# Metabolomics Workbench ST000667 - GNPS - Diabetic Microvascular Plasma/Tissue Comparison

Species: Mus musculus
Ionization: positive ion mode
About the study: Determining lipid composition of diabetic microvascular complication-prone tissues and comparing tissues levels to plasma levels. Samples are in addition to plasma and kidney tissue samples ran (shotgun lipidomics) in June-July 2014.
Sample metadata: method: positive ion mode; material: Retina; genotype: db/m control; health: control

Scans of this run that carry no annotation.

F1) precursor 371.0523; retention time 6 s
dominant (>30%)	195.0343, 116.9662
intermediate (10-30%)	310.8743, 308.9537
minor (<10%)	371.0500, 252.9539, 232.9746, 328.9983, 250.9903

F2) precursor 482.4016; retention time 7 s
dominant (>30%)	283.1765, 482.4047
intermediate (10-30%)	133.0872, 465.3798, 177.1135, 357.0652, 283.0498
minor (<10%)	89.0614, 376.9574, 195.1213, 224.0551, 257.0019, 195.0406

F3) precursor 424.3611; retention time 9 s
dominant (>30%)	239.1494, 407.3412, 424.3575, 149.0235, 133.0849
intermediate (10-30%)	89.0611, 303.9286, 195.0396, 230.2497, 364.1377, 364.0596, 279.0555
minor (<10%)	167.0361, 363.9855, 288.0779, 260.0068, 196.0372, 256.9969

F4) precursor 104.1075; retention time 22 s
dominant (>30%)	60.0792, 58.0644
minor (<10%)	59.0722, 87.0392

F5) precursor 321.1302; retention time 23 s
dominant (>30%)	321.1317, 112.8953
intermediate (10-30%)	114.8944, 138.9384, 246.7832, 220.9416
minor (<10%)	140.9386, 244.7846, 222.9319, 186.8273, 222.9898, 238.9159, 188.8260, 96.9258, 136.9369, 260.7549, 244.8047, 262.7540, 222.9780

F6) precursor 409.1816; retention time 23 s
dominant (>30%)	310.8461, 409.1807, 114.8931
intermediate (10-30%)	212.8692, 112.8955, 136.9403
minor (<10%)	234.9162, 308.8521, 210.8731, 212.9700, 138.9397, 236.9197

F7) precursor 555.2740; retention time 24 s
dominant (>30%)	555.2739
intermediate (10-30%)	292.8742, 112.8950, 456.8823
minor (<10%)	276.9005, 358.7390, 136.9392, 218.9408, 308.8468, 234.9127, 456.7160, 260.7614, 316.9195, 390.8607, 380.9328, 300.9441, 472.8674, 210.8741, 277.0657, 277.0187, 202.9731, 201.9369

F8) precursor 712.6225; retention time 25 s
dominant (>30%)	418.7060, 712.6304, 556.6829, 332.8958, 284.7968, 540.7183, 614.6407, 176.8838, 336.6887, 516.6752, 442.7364, 112.8956, 268.8307, 260.7608, 360.7415, 554.7117, 540.6747
intermediate (10-30%)	114.8954, 434.6620, 136.9428, 220.9405, 292.8730, 262.7597
minor (<10%)	638.3696, 614.6670, 532.6304, 472.5758, 464.7908

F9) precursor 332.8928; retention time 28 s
dominant (>30%)	136.9402, 234.9170
intermediate (10-30%)	332.8934
minor (<10%)	272.9507

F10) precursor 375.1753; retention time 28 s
dominant (>30%)	375.1788, 277.0822
intermediate (10-30%)	112.8951
minor (<10%)	358.2087, 136.9394, 277.0396, 292.8797, 314.9933, 312.8197, 180.9748, 176.8752, 211.1676, 276.9112, 226.1316, 94.9270, 194.8811, 180.9605, 358.2271, 358.2485, 114.8945

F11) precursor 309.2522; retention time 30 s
dominant (>30%)	309.2538, 292.2007, 236.1640
intermediate (10-30%)	123.1166
minor (<10%)	218.1269, 209.1291, 170.1146, 264.1958, 191.1210, 81.0711, 208.1424

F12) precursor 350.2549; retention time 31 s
dominant (>30%)	350.2577, 333.1952, 59.0619
intermediate (10-30%)	333.2138, 136.9376, 308.1973, 224.1266
minor (<10%)	332.1941, 59.0743, 195.0334, 297.2497, 123.0550, 109.0687, 101.0602

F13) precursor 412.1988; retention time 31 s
dominant (>30%)	412.2008
minor (<10%)	87.0446, 330.1613, 335.1543, 377.1724, 377.2272

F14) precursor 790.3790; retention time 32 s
dominant (>30%)	414.2153, 415.2186, 387.1800, 404.2067
minor (<10%)	790.3768, 267.1221, 105.0697

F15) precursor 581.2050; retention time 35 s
dominant (>30%)	195.0346
intermediate (10-30%)	581.2003, 116.9687

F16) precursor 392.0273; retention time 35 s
dominant (>30%)	374.2416, 376.2660
intermediate (10-30%)	375.2490
minor (<10%)	271.9430, 318.1806

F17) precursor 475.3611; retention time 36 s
dominant (>30%)	475.3633, 376.2602
intermediate (10-30%)	59.0631
minor (<10%)	100.1130, 415.2074, 60.0673

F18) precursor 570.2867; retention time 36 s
dominant (>30%)	195.0355, 570.2868
intermediate (10-30%)	116.9682
minor (<10%)	376.2576, 134.9791

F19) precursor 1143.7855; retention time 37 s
dominant (>30%)	393.2865, 768.5380, 376.2596
intermediate (10-30%)	751.5115, 1143.7871

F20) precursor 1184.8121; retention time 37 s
dominant (>30%)	434.3118, 809.5635
intermediate (10-30%)	1184.8182

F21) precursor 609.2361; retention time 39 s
dominant (>30%)	195.0356
intermediate (10-30%)	609.2282, 116.9682
minor (<10%)	415.2163, 414.2190

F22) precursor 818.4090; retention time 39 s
dominant (>30%)	415.2099, 432.2376
intermediate (10-30%)	387.1801, 818.4107, 404.2049, 119.0861
minor (<10%)	281.1394

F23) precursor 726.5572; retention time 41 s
dominant (>30%)	351.2988, 412.1989
intermediate (10-30%)	726.5668, 415.2120
minor (<10%)	278.2130, 453.1734, 455.1645, 398.2360, 414.2168

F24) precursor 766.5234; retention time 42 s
dominant (>30%)	376.2588, 393.2848
intermediate (10-30%)	374.2420, 749.4943
minor (<10%)	766.5121

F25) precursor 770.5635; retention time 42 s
dominant (>30%)	377.2621, 376.2597, 378.2654, 394.2888, 393.2843
intermediate (10-30%)	395.2913, 753.5153

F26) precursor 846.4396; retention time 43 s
dominant (>30%)	415.2107, 432.2370
intermediate (10-30%)	846.4402, 119.0858
minor (<10%)	281.1377, 135.0808

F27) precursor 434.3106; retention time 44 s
dominant (>30%)	434.3116
intermediate (10-30%)	417.2173, 59.0627
minor (<10%)	374.2424, 119.0855, 120.0882, 135.0803, 136.0837, 376.2599, 121.0917, 283.1433, 137.0869, 416.2127, 282.1375, 107.0862, 281.1395

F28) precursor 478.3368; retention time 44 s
dominant (>30%)	478.3372
intermediate (10-30%)	461.1870, 59.0614
minor (<10%)	461.2215, 420.2933, 195.0395, 103.0900

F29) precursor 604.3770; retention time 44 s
dominant (>30%)	604.3853, 263.1651
intermediate (10-30%)	531.2877, 163.0776, 207.0998, 177.1269
minor (<10%)	230.2447, 454.1717, 219.1369, 587.3559, 587.3791, 231.2534, 207.1146, 410.1618, 121.0666

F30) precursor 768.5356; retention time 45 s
dominant (>30%)	376.2586, 393.2847
intermediate (10-30%)	768.5355
minor (<10%)	751.5125

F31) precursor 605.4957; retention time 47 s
dominant (>30%)	230.2463, 605.4969
minor (<10%)	588.3784

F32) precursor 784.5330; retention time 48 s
dominant (>30%)	376.2583, 393.2844, 392.2538
intermediate (10-30%)	784.5267, 767.5073
minor (<10%)	374.2386

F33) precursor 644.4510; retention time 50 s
dominant (>30%)	230.2466, 644.4524, 450.3039
intermediate (10-30%)	627.2271
minor (<10%)	627.4189, 319.2133, 627.4013

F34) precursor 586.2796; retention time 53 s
dominant (>30%)	586.2811, 195.0353
intermediate (10-30%)	116.9683
minor (<10%)	392.2529, 134.9797

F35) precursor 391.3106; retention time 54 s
dominant (>30%)	391.3055, 374.2429
intermediate (10-30%)	373.2320, 149.0232, 59.0629, 318.2455
minor (<10%)	306.1824, 167.0247, 359.2009, 307.2063, 226.8217, 266.0002, 289.1657, 289.1788, 195.0334, 373.2534

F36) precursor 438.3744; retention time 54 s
dominant (>30%)	239.1503, 438.3727
intermediate (10-30%)	421.3443, 341.2593, 421.2903, 421.3607, 393.2447, 337.2242, 133.0854, 375.2416, 89.0613, 421.2467, 320.1994, 421.2713, 59.0628, 309.1946
minor (<10%)	291.1920, 274.9582, 57.0724, 257.9607, 149.0233, 253.1125, 421.2244, 397.1588, 308.2039, 393.2645, 253.1759, 125.0922

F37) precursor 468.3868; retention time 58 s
dominant (>30%)	468.3873, 283.1732, 451.3600, 184.0714
intermediate (10-30%)	450.2949, 274.2794, 451.1624, 133.0851, 89.0602, 257.2493
minor (<10%)	409.2408, 195.1231, 239.1404, 195.0317, 433.3218, 274.2697, 347.9886, 451.3366, 283.1516, 59.0576, 149.0245, 451.1313, 409.2207, 408.1422, 390.1820

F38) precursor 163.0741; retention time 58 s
dominant (>30%)	105.0347, 77.0400
minor (<10%)	51.0309, 51.0229, 53.0421

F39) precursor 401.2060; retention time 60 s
dominant (>30%)	59.0628, 401.2021
minor (<10%)	341.0924, 296.9561, 314.9589, 282.9807

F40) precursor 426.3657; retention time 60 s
dominant (>30%)	426.3690, 59.0656
intermediate (10-30%)	409.3299, 313.1331
minor (<10%)	114.0912

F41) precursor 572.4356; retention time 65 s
dominant (>30%)	572.4330
intermediate (10-30%)	555.4094, 478.3214
minor (<10%)	415.2528, 434.2580, 133.0870, 177.1094, 555.2462, 59.0640, 387.2956, 570.6011, 185.0670, 537.3220, 514.3521, 85.1002, 185.1862, 89.0639, 274.2805, 265.1602, 467.3434, 387.2622, 386.2686, 377.3120

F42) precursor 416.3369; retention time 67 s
dominant (>30%)	416.3391, 399.2498
intermediate (10-30%)	299.1605
minor (<10%)	399.3275, 199.0719, 119.0856, 381.2737, 399.1996, 319.2896, 85.0301, 311.9307, 334.3136, 358.2350, 399.3413, 144.0987, 352.3164, 381.1457, 381.1288, 335.2874, 120.0873, 278.2144, 357.2569, 279.2275, 175.0275, 264.1363, 339.2530, 255.1944, 235.9784

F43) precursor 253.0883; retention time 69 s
dominant (>30%)	195.0358, 116.9681, 59.0629
minor (<10%)	134.9794, 253.0886, 152.9873

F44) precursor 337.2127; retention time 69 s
dominant (>30%)	59.0625, 337.2164
intermediate (10-30%)	216.9483, 279.0968
minor (<10%)	234.9611, 295.0344, 277.0034, 277.0292, 174.9341, 263.1967

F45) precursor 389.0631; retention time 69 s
dominant (>30%)	195.0354
intermediate (10-30%)	116.9682, 371.0515
minor (<10%)	389.0653, 134.9776

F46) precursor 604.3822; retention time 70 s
dominant (>30%)	604.3788, 263.1672, 177.1288
intermediate (10-30%)	587.2250, 475.2399, 207.1011, 587.3654
minor (<10%)	207.1132, 87.0451, 195.0375, 207.1290, 531.2826, 219.1337

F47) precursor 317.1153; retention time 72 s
dominant (>30%)	317.1145, 256.9630
intermediate (10-30%)	274.9857, 256.9766, 196.9168, 196.9518, 274.9675
minor (<10%)	98.9755, 214.9602, 234.9884, 95.0874, 178.9796, 300.2639, 136.9301, 300.1997, 214.9478, 67.0600

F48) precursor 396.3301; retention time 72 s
dominant (>30%)	379.3056, 149.0221, 396.3313
intermediate (10-30%)	379.2074, 261.1492, 239.1477, 89.0627, 133.0895, 249.0780, 275.9569
minor (<10%)	57.0724, 71.0890, 379.2722, 229.9607, 55.0637, 196.9137, 85.1055, 104.9902, 177.1087, 379.2400

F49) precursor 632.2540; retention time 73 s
dominant (>30%)	573.1769, 615.2241
intermediate (10-30%)	455.0978, 495.1284
minor (<10%)	632.2562, 377.0515, 119.0862, 495.1487

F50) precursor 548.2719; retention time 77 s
dominant (>30%)	548.2705, 505.2289, 531.1894
intermediate (10-30%)	407.2597
minor (<10%)	385.2726, 413.1028, 407.2698, 164.0104, 425.2646, 385.2975

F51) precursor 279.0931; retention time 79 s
dominant (>30%)	279.0910, 98.9763, 149.0237, 158.9970, 201.0453
intermediate (10-30%)	159.0321, 219.0540, 177.0074, 219.0211
minor (<10%)	219.0852, 116.9867, 177.0432, 205.0869, 121.0306, 173.0502
